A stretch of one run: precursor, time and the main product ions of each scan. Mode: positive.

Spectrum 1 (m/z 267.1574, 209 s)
s (> 30 %)	123.115 135.115 173.103 219.213 229.077 245.042 247.089 249.188 251.197 265.263

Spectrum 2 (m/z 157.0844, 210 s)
s (> 30 %)	157.084
m (10–30 %)	97.055 97.102 109.074 110.105 138.056

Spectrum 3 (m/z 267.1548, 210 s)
s (> 30 %)	267.154
m (10–30 %)	206.788 216.048 220.972 224.999 232.069 243.058 247.247 249.144 250.156

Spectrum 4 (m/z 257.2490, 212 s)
s (> 30 %)	105.033 163.078 239.113 257.246
m (10–30 %)	83.081 103.080 121.105 203.135 237.207 251.036

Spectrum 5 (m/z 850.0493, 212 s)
s (> 30 %)	808.006
m (10–30 %)	289.967 295.189 431.956 460.989 623.062 635.081 808.933 809.006 850.059

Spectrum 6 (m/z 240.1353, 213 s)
s (> 30 %)	163.078
m (10–30 %)	117.095 127.079 164.090 205.129 207.026
w (≤ 10 %)	103.075 105.031 123.120 153.001

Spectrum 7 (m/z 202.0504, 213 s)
s (> 30 %)	202.050
m (10–30 %)	146.091 183.092

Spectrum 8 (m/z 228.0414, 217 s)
s (> 30 %)	195.133 209.158 211.082 211.098 228.043
m (10–30 %)	97.105 108.086 149.056 172.088 212.080

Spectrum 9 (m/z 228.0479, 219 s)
s (> 30 %)	149.057 211.093 228.050
m (10–30 %)	105.020 127.114 150.052 209.114 211.062 211.117 211.170

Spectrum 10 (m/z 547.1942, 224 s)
s (> 30 %)	337.105
m (10–30 %)	233.079 338.110
w (≤ 10 %)	234.079 339.111

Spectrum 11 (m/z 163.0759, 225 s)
s (> 30 %)	163.078
m (10–30 %)	105.034
w (≤ 10 %)	105.074 140.982

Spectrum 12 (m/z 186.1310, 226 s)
s (> 30 %)	163.115 181.130 186.134
m (10–30 %)	145.104 164.120
w (≤ 10 %)	95.018 105.032 125.052 139.066 145.060

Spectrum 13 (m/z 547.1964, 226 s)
s (> 30 %)	337.104
m (10–30 %)	233.079 338.112
w (≤ 10 %)	235.084 336.999

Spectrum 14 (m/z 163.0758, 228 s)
s (> 30 %)	105.032 163.073
m (10–30 %)	106.042 128.095
w (≤ 10 %)	105.112

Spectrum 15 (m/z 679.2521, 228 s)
s (> 30 %)	337.104 365.137 366.139
m (10–30 %)	338.107
w (≤ 10 %)	243.091 339.107 365.052 366.081 367.124

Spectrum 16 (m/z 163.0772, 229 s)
s (> 30 %)	105.036 163.076
w (≤ 10 %)	119.087

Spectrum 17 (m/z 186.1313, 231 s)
s (> 30 %)	163.117 186.131
m (10–30 %)	145.111 164.120 181.094 181.131
w (≤ 10 %)	84.986 127.080 146.092 162.101

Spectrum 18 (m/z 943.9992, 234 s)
s (> 30 %)	337.105 943.989
m (10–30 %)	105.076 165.097 207.105 306.934 337.086 437.236 499.037 616.363

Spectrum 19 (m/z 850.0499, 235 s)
s (> 30 %)	808.002 850.052
m (10–30 %)	166.074 187.112 201.124 401.078 409.000 543.934 563.365 653.388

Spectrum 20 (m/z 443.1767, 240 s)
s (> 30 %)	233.082
m (10–30 %)	114.095 194.113 235.060
w (≤ 10 %)	162.993 205.826 234.123 291.161 386.154 414.990

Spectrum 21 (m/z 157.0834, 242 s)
s (> 30 %)	111.109 157.084
m (10–30 %)	139.116

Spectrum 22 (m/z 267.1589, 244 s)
s (> 30 %)	95.056 95.086 115.117 179.142 243.059 245.063 247.090 249.159 250.158 251.203

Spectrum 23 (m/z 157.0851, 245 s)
s (> 30 %)	157.087
m (10–30 %)	112.053

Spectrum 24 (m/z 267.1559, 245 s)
s (> 30 %)	96.082 111.037 128.113 153.037 159.094 177.165 197.014 249.140 251.083 265.098

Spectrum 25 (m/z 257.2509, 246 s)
s (> 30 %)	257.253
m (10–30 %)	143.112 163.078 179.187 182.169 197.121 221.002 233.027 239.120 239.140

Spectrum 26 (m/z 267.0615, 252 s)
s (> 30 %)	95.085 105.033 113.968 223.211 244.032 245.033 247.090 249.178 261.068 265.134

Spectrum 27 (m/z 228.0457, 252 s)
s (> 30 %)	228.047
m (10–30 %)	105.035 109.108 149.006 209.151 209.184 211.047 211.117 212.100 217.061

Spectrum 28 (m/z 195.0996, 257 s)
s (> 30 %)	195.096
m (10–30 %)	107.050 136.079 173.957

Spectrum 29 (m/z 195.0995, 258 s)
s (> 30 %)	195.098
m (10–30 %)	177.121

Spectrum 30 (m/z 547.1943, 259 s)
s (> 30 %)	337.101
m (10–30 %)	233.075 338.109
w (≤ 10 %)	234.093 337.021

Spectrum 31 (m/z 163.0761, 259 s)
s (> 30 %)	105.036 163.073
m (10–30 %)	91.050

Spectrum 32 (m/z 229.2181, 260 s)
s (> 30 %)	149.059
m (10–30 %)	105.038 128.959 195.036 211.077 211.105 211.139 212.101 229.218

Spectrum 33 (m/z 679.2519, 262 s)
s (> 30 %)	337.108 365.136
m (10–30 %)	366.141
w (≤ 10 %)	337.047 338.112 339.115 365.049 366.083 367.144

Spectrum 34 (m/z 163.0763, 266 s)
s (> 30 %)	105.034 163.075

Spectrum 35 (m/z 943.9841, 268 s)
s (> 30 %)	943.978
m (10–30 %)	269.146 272.173 295.153 391.087 431.957 476.201 594.855 635.173 660.247

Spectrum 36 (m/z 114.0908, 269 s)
s (> 30 %)	114.073 114.095

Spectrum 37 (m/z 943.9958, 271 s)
s (> 30 %)	95.047 125.031 233.083 299.020 299.128 785.275 786.835 832.764 927.323 937.264

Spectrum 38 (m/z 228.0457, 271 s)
s (> 30 %)	105.030 228.049
m (10–30 %)	149.056 150.061 189.110 191.148 191.179 211.071 211.095 212.083

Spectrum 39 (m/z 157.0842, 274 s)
s (> 30 %)	157.086
m (10–30 %)	102.100 139.071 139.088
w (≤ 10 %)	105.033

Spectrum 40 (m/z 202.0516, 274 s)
s (> 30 %)	87.025 107.085 155.142 185.131
m (10–30 %)	199.061

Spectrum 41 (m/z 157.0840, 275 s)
s (> 30 %)	157.084
w (≤ 10 %)	111.083 134.020 139.042

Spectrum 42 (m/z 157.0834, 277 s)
s (> 30 %)	157.087
m (10–30 %)	90.982 142.968

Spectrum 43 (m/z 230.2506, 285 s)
s (> 30 %)	197.018 211.077 212.098 213.151

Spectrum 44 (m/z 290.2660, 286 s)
s (> 30 %)	290.269
m (10–30 %)	127.154 131.113 191.114 215.024 242.202 242.237 243.259 247.081
w (≤ 10 %)	275.265

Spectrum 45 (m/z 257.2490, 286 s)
s (> 30 %)	257.247
m (10–30 %)	97.071 136.125 164.065 165.120 179.006 185.154 193.107 195.180 233.078

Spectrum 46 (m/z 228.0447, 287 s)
s (> 30 %)	149.060 228.048
m (10–30 %)	115.044 169.123 172.142 186.983 188.908 209.151 211.062 211.095

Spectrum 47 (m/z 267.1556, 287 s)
s (> 30 %)	95.082 170.106 205.160 231.138 238.952 243.843 249.104

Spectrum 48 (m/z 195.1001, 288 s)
s (> 30 %)	151.130

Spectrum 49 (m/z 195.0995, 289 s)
s (> 30 %)	195.096
m (10–30 %)	151.115 181.062

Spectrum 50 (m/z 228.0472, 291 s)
s (> 30 %)	228.046
m (10–30 %)	103.068 127.106 149.012 149.048 153.118 193.015 210.153 211.100 221.017

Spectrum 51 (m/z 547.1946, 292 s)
s (> 30 %)	337.105
m (10–30 %)	233.078 338.108
w (≤ 10 %)	234.075 336.937 336.997 339.102 415.245 484.166

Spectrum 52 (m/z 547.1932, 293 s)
s (> 30 %)	337.107
m (10–30 %)	233.077 338.110
w (≤ 10 %)	149.063 173.096 234.076 336.995 339.035 339.101 418.242

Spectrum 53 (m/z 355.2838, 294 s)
s (> 30 %)	81.011 97.106 210.125 287.123 304.199 315.031 315.264 331.297 353.001 353.201

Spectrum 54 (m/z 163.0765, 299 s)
s (> 30 %)	105.035
m (10–30 %)	77.692

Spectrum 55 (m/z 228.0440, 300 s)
s (> 30 %)	149.057 211.096 228.048
m (10–30 %)	149.126 177.950 182.053 193.125 209.067 211.132 214.999

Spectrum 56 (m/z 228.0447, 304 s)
s (> 30 %)	149.058 211.099 228.044
m (10–30 %)	105.043 113.028 130.076 167.079 192.973 203.045 210.164

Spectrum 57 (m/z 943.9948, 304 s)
s (> 30 %)	943.991
m (10–30 %)	247.918 267.148 291.232 331.974 338.102 403.081 448.901 558.225 588.951

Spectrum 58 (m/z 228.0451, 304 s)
s (> 30 %)	228.046
m (10–30 %)	149.062 207.143
w (≤ 10 %)	115.067 123.085 167.070 211.089

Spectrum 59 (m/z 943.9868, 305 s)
s (> 30 %)	943.982
m (10–30 %)	82.948 95.075 211.135 327.011 365.133 479.050 617.125 719.422 854.398

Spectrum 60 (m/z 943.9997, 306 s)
s (> 30 %)	943.997
m (10–30 %)	246.076 281.130 306.965 365.125 447.097 465.263 662.327
w (≤ 10 %)	337.111 605.908

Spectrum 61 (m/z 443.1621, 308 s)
s (> 30 %)	233.082
m (10–30 %)	163.069 179.182 233.044 234.083 247.063 253.249 337.127 389.165
w (≤ 10 %)	388.766

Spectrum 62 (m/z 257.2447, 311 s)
s (> 30 %)	163.081 257.244
m (10–30 %)	203.123 224.107 230.041 235.091 238.148 239.131 247.066 252.935

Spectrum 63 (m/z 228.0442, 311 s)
s (> 30 %)	149.063 228.044
m (10–30 %)	127.074 179.001 209.079 209.126 211.037 215.132
w (≤ 10 %)	109.107 171.136

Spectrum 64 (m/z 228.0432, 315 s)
s (> 30 %)	147.124 149.064 211.080 228.045
m (10–30 %)	82.930 105.040 116.953 127.080 211.031

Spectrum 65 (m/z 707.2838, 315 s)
s (> 30 %)	365.138 366.142
m (10–30 %)	365.065
w (≤ 10 %)	160.994 280.186 295.232 338.082 364.926 367.147 408.067

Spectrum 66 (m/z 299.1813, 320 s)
s (> 30 %)	299.183
m (10–30 %)	162.080 187.032 211.065 253.179 257.214 258.254 293.049
w (≤ 10 %)	200.207 258.234

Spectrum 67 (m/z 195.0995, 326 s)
s (> 30 %)	195.099
m (10–30 %)	195.059
w (≤ 10 %)	194.133

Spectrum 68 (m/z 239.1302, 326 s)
s (> 30 %)	163.076
m (10–30 %)	95.084 105.036 215.050 232.880
w (≤ 10 %)	139.151 163.033 223.144

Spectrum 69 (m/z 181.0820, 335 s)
s (> 30 %)	181.085
m (10–30 %)	140.958 164.146

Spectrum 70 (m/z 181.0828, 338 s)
s (> 30 %)	181.086
m (10–30 %)	99.109 139.995 141.966 169.034 177.960

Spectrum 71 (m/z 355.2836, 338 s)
s (> 30 %)	87.030 149.105 174.066 196.108 217.088 233.077 245.227 310.857 331.265 331.303

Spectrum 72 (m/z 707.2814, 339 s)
s (> 30 %)	365.138
m (10–30 %)	79.059 243.097 366.146
w (≤ 10 %)	233.082 287.040 311.335 337.102 364.428 687.209

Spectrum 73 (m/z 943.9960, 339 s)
s (> 30 %)	337.090 944.000
m (10–30 %)	230.153 250.160 343.987 490.211 549.315 610.157 665.418 929.182

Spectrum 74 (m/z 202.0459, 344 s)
s (> 30 %)	202.044
m (10–30 %)	161.092 167.108

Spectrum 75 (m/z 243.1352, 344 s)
s (> 30 %)	243.134
m (10–30 %)	109.103 127.075 203.038 203.131
w (≤ 10 %)	97.098 201.128 201.186 219.196

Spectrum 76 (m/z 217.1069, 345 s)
s (> 30 %)	105.035 217.107
m (10–30 %)	105.016 133.091 177.168 197.007 198.175 215.029

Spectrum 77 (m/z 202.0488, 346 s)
s (> 30 %)	202.051
m (10–30 %)	183.114

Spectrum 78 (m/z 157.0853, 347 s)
s (> 30 %)	95.085 97.065 101.081 109.109 132.946 139.121 146.957

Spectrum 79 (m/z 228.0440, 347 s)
s (> 30 %)	228.044
m (10–30 %)	95.091 97.095 97.994 105.041 149.059 182.153 209.127 214.970
w (≤ 10 %)	186.197

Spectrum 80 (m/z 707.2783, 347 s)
s (> 30 %)	365.134
m (10–30 %)	337.099 366.140
w (≤ 10 %)	161.086 252.160 323.101 324.133 393.234 395.029 395.076

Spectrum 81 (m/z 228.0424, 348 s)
s (> 30 %)	228.046
m (10–30 %)	112.121 128.947 137.115 148.090 149.062 164.936 173.138 199.051 200.135

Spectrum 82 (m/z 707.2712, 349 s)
s (> 30 %)	365.138
m (10–30 %)	318.814 366.146
w (≤ 10 %)	275.021 360.250 390.787 395.059 423.279 610.976 618.913

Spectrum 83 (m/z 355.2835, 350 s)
s (> 30 %)	113.075 143.094 207.129 238.984 255.133 313.182 331.300 332.302 353.273 353.365

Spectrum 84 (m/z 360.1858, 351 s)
s (> 30 %)	163.076
m (10–30 %)	105.036
w (≤ 10 %)	86.967 148.066 163.045 164.070 273.126 289.224 324.219 358.237

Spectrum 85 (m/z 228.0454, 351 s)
s (> 30 %)	105.031 228.046
m (10–30 %)	120.021 165.038 169.128 191.152 209.155
w (≤ 10 %)	87.981 209.194 209.936

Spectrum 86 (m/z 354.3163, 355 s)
s (> 30 %)	181.122 222.064 231.158 233.052 277.215 304.198 311.167 331.301 332.314 354.319

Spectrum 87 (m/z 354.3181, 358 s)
s (> 30 %)	105.039 117.071 201.048 230.150 313.296 331.243 332.295 349.319 352.279 354.323

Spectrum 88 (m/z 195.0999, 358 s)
s (> 30 %)	195.099
m (10–30 %)	125.059 150.126 179.061

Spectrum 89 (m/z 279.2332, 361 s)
s (> 30 %)	279.236
m (10–30 %)	111.118 123.116 132.090 133.102 147.106 177.127 181.102 263.217 263.249

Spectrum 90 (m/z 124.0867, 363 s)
s (> 30 %)	124.089
m (10–30 %)	80.716
w (≤ 10 %)	94.334

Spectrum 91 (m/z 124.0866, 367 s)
s (> 30 %)	124.087
m (10–30 %)	113.965

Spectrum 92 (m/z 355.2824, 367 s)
s (> 30 %)	331.295
m (10–30 %)	97.103 99.063 139.143 285.167 313.222 315.293 331.254 332.280 349.312

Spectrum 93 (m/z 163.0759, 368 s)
s (> 30 %)	105.036 163.074

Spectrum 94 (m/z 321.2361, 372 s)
s (> 30 %)	95.085 145.084 152.098 303.214 306.271 307.207 319.142 319.234
m (10–30 %)	285.042

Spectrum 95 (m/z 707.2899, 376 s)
s (> 30 %)	365.135 366.135
m (10–30 %)	337.098 365.039 365.080 367.145
w (≤ 10 %)	367.106 417.258 505.339 679.068

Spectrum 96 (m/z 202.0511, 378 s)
s (> 30 %)	202.050
m (10–30 %)	91.051 101.063

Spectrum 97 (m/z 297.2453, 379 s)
s (> 30 %)	83.087 123.111 167.149 247.050 279.176 279.226
m (10–30 %)	107.065 151.111 257.135 293.094

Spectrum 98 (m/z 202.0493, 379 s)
s (> 30 %)	202.050
m (10–30 %)	134.045 174.056
w (≤ 10 %)	90.085 113.048 183.018 183.101

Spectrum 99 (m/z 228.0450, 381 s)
s (> 30 %)	113.027 125.084 149.043 228.047
m (10–30 %)	95.042 161.002 191.095 211.089 226.074

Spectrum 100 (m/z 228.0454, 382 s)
s (> 30 %)	228.045
m (10–30 %)	209.154 209.194 211.080
w (≤ 10 %)	158.962 185.993 186.035 187.994 197.042 205.964

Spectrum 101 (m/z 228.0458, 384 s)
s (> 30 %)	228.044
m (10–30 %)	105.034 149.066 171.133 211.104

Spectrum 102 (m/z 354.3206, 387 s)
s (> 30 %)	331.303 354.317
m (10–30 %)	95.015 141.091 147.083 233.065 235.109 313.286 332.302 333.270

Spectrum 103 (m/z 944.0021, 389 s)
s (> 30 %)	943.991
m (10–30 %)	110.066 201.133 217.067 323.201 355.297 408.247 627.029 632.286 773.410

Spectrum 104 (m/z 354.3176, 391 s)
s (> 30 %)	230.137 331.298 332.294 354.316
m (10–30 %)	91.056 117.066 118.055 181.077 233.071 327.168

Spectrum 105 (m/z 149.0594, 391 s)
s (> 30 %)	105.036 149.060

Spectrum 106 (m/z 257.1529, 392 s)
s (> 30 %)	93.074 197.171 257.150
m (10–30 %)	155.090 181.077 215.037

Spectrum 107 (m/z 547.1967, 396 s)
s (> 30 %)	337.105
m (10–30 %)	233.077 338.108
w (≤ 10 %)	234.086 335.193 338.062 339.090 340.095 397.168 451.841

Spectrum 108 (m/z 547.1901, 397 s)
s (> 30 %)	337.105
m (10–30 %)	233.079 338.106
w (≤ 10 %)	337.021 338.063 339.103 352.918 366.116 438.113 487.241

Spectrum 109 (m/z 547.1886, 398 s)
s (> 30 %)	337.104
m (10–30 %)	233.080 338.106
w (≤ 10 %)	234.089 245.907 338.020 338.045 365.143 383.180 545.337

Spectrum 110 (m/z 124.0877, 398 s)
s (> 30 %)	124.085
m (10–30 %)	118.040
w (≤ 10 %)	106.308

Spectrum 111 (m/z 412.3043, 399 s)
s (> 30 %)	130.052 148.060 394.293
m (10–30 %)	82.948 163.146 265.167 265.251 313.205 349.318 366.294

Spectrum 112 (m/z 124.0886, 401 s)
s (> 30 %)	124.088
m (10–30 %)	124.032 124.058

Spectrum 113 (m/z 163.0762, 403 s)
s (> 30 %)	105.034 163.079

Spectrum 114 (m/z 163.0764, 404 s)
s (> 30 %)	105.035 163.079

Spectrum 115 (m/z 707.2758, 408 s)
s (> 30 %)	365.137
m (10–30 %)	337.119 366.143
w (≤ 10 %)	141.094 181.071 184.075 279.247 297.242 367.142 515.012

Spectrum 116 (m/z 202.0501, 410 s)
s (> 30 %)	202.053
m (10–30 %)	185.123 189.043
w (≤ 10 %)	159.970

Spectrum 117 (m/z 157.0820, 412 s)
s (> 30 %)	157.083
m (10–30 %)	92.058 128.044 133.970

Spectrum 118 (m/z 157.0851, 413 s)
s (> 30 %)	157.082
m (10–30 %)	95.089 133.974
w (≤ 10 %)	148.968

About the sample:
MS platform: maXis
Sample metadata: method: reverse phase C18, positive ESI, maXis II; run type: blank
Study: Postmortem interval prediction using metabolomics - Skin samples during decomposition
